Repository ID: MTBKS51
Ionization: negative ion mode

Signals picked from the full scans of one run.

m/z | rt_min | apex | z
647.080 | 4.26 | 5.5e1 | -
402.096 | 4.27 | 1.7e2 | -
693.087 | 4.27 | 1.1e2 | -
646.077 | 4.27 | 7.0e1 | -
1187.330 | 4.27 | 5.8e1 | -
915.286 | 4.28 | 7.6e1 | 1
420.041 | 4.29 | 1.0e2 | -
1249.338 | 4.29 | 4.9e1 | -
235.122 | 4.30 | 8.4e1 | -
1359.381 | 4.31 | 5.7e1 | -
1360.367 | 4.31 | 5.6e1 | -
581.196 | 4.32 | 8.0e1 | -
535.196 | 4.33 | 6.2e1 | 1
436.078 | 4.34 | 3.6e2 | 1
623.171 | 4.34 | 1.1e2 | 1
753.232 | 4.37 | 6.7e2 | 1
739.217 | 4.37 | 1.0e2 | 1
852.153 | 4.37 | 5.8e1 | -
475.179 | 4.40 | 1.1e2 | 1
402.094 | 4.41 | 1.8e2 | -
521.211 | 4.44 | 7.2e1 | -
329.141 | 4.45 | 5.7e1 | -
813.332 | 4.46 | 7.7e1 | -
797.334 | 4.46 | 6.9e1 | -
479.067 | 4.52 | 7.7e2 | -
509.061 | 4.52 | 1.4e2 | -
955.150 | 4.52 | 9.9e1 | -
477.052 | 4.52 | 3.8e3 | -
478.067 | 4.52 | 1.0e3 | -
480.069 | 4.52 | 9.8e2 | 1
447.055 | 4.52 | 8.4e2 | -
575.988 | 4.52 | 1.5e2 | 1
547.015 | 4.52 | 6.3e1 | -
448.075 | 4.53 | 1.6e3 | 1
543.064 | 4.53 | 7.2e1 | -
464.077 | 4.54 | 4.6e2 | 1
739.207 | 4.55 | 8.3e1 | -
431.196 | 4.57 | 3.0e2 | 1
530.114 | 4.57 | 1.0e2 | -
754.235 | 4.57 | 5.4e1 | -
414.093 | 4.59 | 5.2e1 | -
577.150 | 4.61 | 5.0e3 | -
578.164 | 4.61 | 1.9e3 | 1
676.083 | 4.61 | 2.8e2 | -
1155.339 | 4.61 | 1.7e2 | 1
678.092 | 4.61 | 8.1e1 | 1
640.167 | 4.61 | 7.5e1 | 1
675.130 | 4.62 | 8.1e1 | -
385.118 | 4.65 | 2.0e2 | -
386.126 | 4.65 | 4.6e1 | -
565.199 | 4.67 | 2.6e2 | 1
566.210 | 4.67 | 7.5e1 | -
607.171 | 4.68 | 7.0e1 | -
521.207 | 4.69 | 2.2e2 | -
329.142 | 4.69 | 1.6e2 | 1
359.156 | 4.69 | 7.2e1 | -
620.122 | 4.69 | 4.7e1 | -
235.099 | 4.75 | 5.9e1 | -
397.156 | 4.75 | 5.2e1 | -
717.283 | 4.77 | 8.3e1 | -
533.176 | 4.79 | 1.2e2 | 1
594.100 | 4.79 | 3.0e2 | 1
353.111 | 4.79 | 5.0e1 | -
341.125 | 4.80 | 6.4e2 | 1
389.128 | 4.80 | 1.3e2 | 1
753.227 | 4.82 | 9.5e1 | 1
483.999 | 4.88 | 2.4e2 | 1
193.055 | 4.88 | 5.3e1 | -
505.140 | 4.89 | 8.4e1 | -
309.106 | 4.89 | 7.4e1 | -
732.066 | 4.90 | 2.1e3 | 1
703.116 | 4.90 | 5.1e2 | 1
1075.167 | 4.90 | 1.3e2 | -
1057.184 | 4.90 | 6.0e1 | -
436.989 | 4.90 | 5.6e1 | -
422.003 | 4.90 | 5.2e1 | -
339.074 | 4.90 | 1.5e3 | 1
164.043 | 4.90 | 9.1e2 | -
679.153 | 4.90 | 9.0e2 | 1
224.066 | 4.90 | 8.5e2 | -
208.037 | 4.90 | 4.9e2 | -
439.000 | 4.90 | 4.6e2 | 1
179.070 | 4.90 | 4.3e2 | 1
115.003 | 4.90 | 3.5e2 | 1
223.418 | 4.90 | 3.3e2 | -
701.137 | 4.90 | 2.9e2 | -
165.054 | 4.90 | 1.7e2 | -
149.025 | 4.90 | 1.7e2 | -
702.131 | 4.90 | 1.4e2 | -
223.514 | 4.90 | 1.4e2 | -
711.149 | 4.90 | 1.3e2 | 1
717.106 | 4.90 | 1.2e2 | 1
239.063 | 4.90 | 1.1e2 | -
737.075 | 4.90 | 9.2e1 | 1
209.047 | 4.90 | 8.1e1 | -
166.065 | 4.90 | 8.0e1 | -
147.046 | 4.90 | 7.7e1 | -
1074.165 | 4.90 | 7.7e1 | -
741.079 | 4.90 | 5.9e1 | -
371.067 | 4.90 | 5.8e1 | -
